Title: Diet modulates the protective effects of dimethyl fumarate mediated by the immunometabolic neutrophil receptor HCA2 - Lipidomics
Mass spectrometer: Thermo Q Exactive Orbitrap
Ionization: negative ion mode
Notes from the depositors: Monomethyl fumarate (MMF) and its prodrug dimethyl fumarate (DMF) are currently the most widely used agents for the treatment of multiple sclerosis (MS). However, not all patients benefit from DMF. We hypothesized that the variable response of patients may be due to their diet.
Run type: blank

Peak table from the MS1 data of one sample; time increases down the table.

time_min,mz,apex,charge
1.32,537.902,1.2e4,-
1.32,738.891,9.5e3,-
1.32,384.936,9.3e3,-
1.32,786.847,9.1e3,-
1.32,792.864,9.0e3,-
1.45,304.915,1.9e4,-
1.51,318.930,1.3e4,-
1.62,383.983,2.3e4,-
1.62,469.782,2.1e4,-
1.62,483.798,2.1e4,-
1.62,373.954,1.7e4,-
1.62,352.854,1.5e4,-
1.62,498.786,1.2e4,-
1.62,366.870,1.1e4,-
1.62,512.802,1.1e4,-
1.92,447.973,1.2e4,-
1.92,458.002,1.1e4,-
1.95,483.798,1.7e4,-
1.95,265.148,1.2e4,-
2.16,387.157,1.0e4,1
2.38,593.162,9.4e3,1
2.63,387.157,2.0e4,1
3.36,483.798,2.4e4,-
3.36,469.782,2.4e4,-
3.36,512.801,1.6e4,-
3.36,498.785,1.6e4,-
3.36,352.854,1.2e4,-
3.36,500.785,1.1e4,-
3.36,366.870,1.0e4,-
3.36,465.788,9.1e3,-
3.60,387.157,1.6e4,-
3.86,326.188,2.1e4,-
3.91,311.202,2.2e4,1
3.91,446.907,1.2e4,-
3.96,353.201,1.1e4,-
4.01,417.211,1.3e4,-
4.06,409.311,1.0e4,1
4.06,481.333,9.4e3,-
4.18,414.338,1.6e4,1
4.22,462.879,1.1e4,-
4.27,744.049,1.3e4,-
4.29,754.077,1.2e4,-
4.48,624.869,1.4e4,1
4.50,528.909,2.2e4,-
4.53,336.859,1.1e4,-
4.55,483.797,9.9e3,-
4.60,1078.828,9.1e3,-
4.69,922.821,1.1e4,-
4.83,729.179,1.5e4,1
4.90,892.809,9.4e3,-
4.93,732.873,2.2e4,-
4.93,692.856,1.3e4,1
4.95,665.356,1.6e4,1
4.95,918.809,1.4e4,-
4.97,556.882,1.3e4,-
4.97,844.805,9.2e3,-
5.14,807.881,9.0e3,-
5.17,696.764,1.4e4,-
5.19,688.778,1.9e4,1
5.19,736.830,1.0e4,-
5.24,1465.969,9.8e3,-
5.29,352.854,2.4e4,-
5.29,498.784,2.1e4,-
5.29,497.813,2.0e4,-
5.29,500.785,1.9e4,-
5.29,366.869,1.9e4,-
5.29,514.801,1.8e4,-
5.29,512.800,1.6e4,-
5.29,336.859,1.5e4,-
5.29,465.787,1.4e4,-
5.53,459.327,2.6e4,1
5.53,803.199,2.2e4,1
5.55,847.088,1.1e4,1
5.55,902.117,9.6e3,-
5.62,409.311,2.6e4,-
5.76,744.785,1.1e4,-
5.76,512.800,9.9e3,-
5.84,498.785,9.0e3,-
5.86,622.825,9.2e3,-
5.91,483.797,1.4e4,-
5.91,469.781,1.1e4,-
5.91,888.797,9.9e3,-
6.21,690.813,1.1e4,-
6.21,476.776,9.0e3,-
6.28,512.800,1.0e4,-
6.28,498.785,9.8e3,-
6.35,760.844,1.1e4,-
6.38,918.809,2.0e4,-
6.40,966.107,9.2e3,-
6.42,877.217,2.1e4,1
6.42,469.781,1.7e4,-
6.42,483.797,1.7e4,-
6.42,352.854,1.7e4,-
6.42,366.869,1.2e4,-
6.42,968.105,1.1e4,-
6.42,512.800,1.1e4,-
6.49,540.821,1.7e4,-
6.49,588.824,1.2e4,-
6.49,744.785,1.1e4,-
6.49,758.801,9.0e3,-
6.54,922.820,9.4e3,-
6.61,936.835,1.0e4,-
6.61,822.853,9.3e3,-
6.61,634.891,9.0e3,-
6.66,891.854,1.1e4,-
6.66,500.853,9.3e3,-
6.66,706.872,9.0e3,-
6.68,679.851,1.0e4,-
6.78,994.795,1.1e4,-
6.78,1132.797,1.1e4,-
6.88,824.821,1.0e4,-
6.88,956.785,9.2e3,-
7.00,1003.787,1.0e4,-
7.00,614.869,9.8e3,-
7.05,915.601,1.0e4,-
7.05,618.765,9.4e3,-
7.07,483.797,1.3e4,-
7.07,498.784,1.3e4,-
7.07,744.785,9.7e3,-
7.19,622.824,1.2e4,-
7.22,936.838,9.9e3,-
7.27,758.800,1.0e4,-
7.27,632.781,1.0e4,-
7.27,476.776,9.6e3,-
7.34,1465.968,1.1e4,-
7.34,976.768,9.5e3,-
7.34,647.859,9.2e3,-
7.36,761.852,9.0e3,-
7.39,680.857,2.5e4,-
7.39,884.820,1.2e4,-
7.39,938.794,1.1e4,-
7.39,792.788,9.2e3,-
7.41,951.236,2.3e4,1
7.41,969.226,1.0e4,1
7.41,996.127,1.0e4,-
7.47,861.852,1.3e4,-
7.56,1013.814,9.9e3,-
7.56,919.081,9.3e3,-
7.59,699.479,1.5e4,-
7.59,746.888,9.0e3,-
7.66,620.858,9.8e3,-
7.68,700.482,9.8e3,-
7.68,674.884,9.6e3,-
7.68,548.858,9.5e3,-
7.86,486.850,2.8e4,-
7.86,540.822,2.6e4,-
7.86,608.810,2.6e4,-
7.86,408.907,2.3e4,-
7.86,476.776,2.3e4,-
7.86,618.765,2.2e4,-
7.86,690.813,2.0e4,-
7.86,326.830,1.7e4,-
7.86,622.825,1.6e4,-
7.86,632.781,1.2e4,-
7.86,744.785,1.2e4,-
7.86,758.801,1.2e4,-
7.86,686.753,1.1e4,-
7.86,521.774,9.2e3,-
7.90,802.817,2.3e4,-
8.00,498.785,2.1e4,-
8.00,512.801,2.0e4,-
8.00,469.781,1.0e4,-
8.08,530.866,2.6e4,-
8.15,852.816,1.1e4,-
8.15,747.840,1.0e4,-
8.15,610.912,9.6e3,-
8.15,973.052,9.4e3,-
8.17,688.845,1.3e4,-
8.17,616.845,1.0e4,-
8.17,1013.814,1.0e4,-
8.17,936.836,9.5e3,-
8.19,812.773,9.5e3,-
8.22,498.784,1.2e4,-
8.24,1146.814,1.0e4,-
8.24,920.804,9.6e3,-
8.26,714.928,1.1e4,-
8.29,1173.762,2.8e4,1
8.29,828.831,1.0e4,-
8.33,1238.772,2.7e4,1
8.33,1221.778,1.1e4,-
8.36,1222.786,1.6e4,-
8.38,1211.755,1.1e4,1
8.40,742.874,9.1e3,-
8.42,774.801,9.1e3,-
8.42,926.808,9.0e3,-
8.42,842.790,9.0e3,-
8.45,868.849,1.5e4,-
8.45,902.838,1.2e4,-
8.45,306.919,1.0e4,-
8.47,383.353,1.4e4,-
8.47,1054.783,1.2e4,-
8.50,888.799,1.2e4,-
8.50,1122.770,9.0e3,-
8.64,1025.255,1.7e4,1
8.66,1042.247,9.3e3,-
8.85,352.854,2.4e4,-
8.85,420.841,1.4e4,-
9.00,472.834,2.4e4,-
9.00,608.810,2.1e4,-
9.00,744.785,1.5e4,-
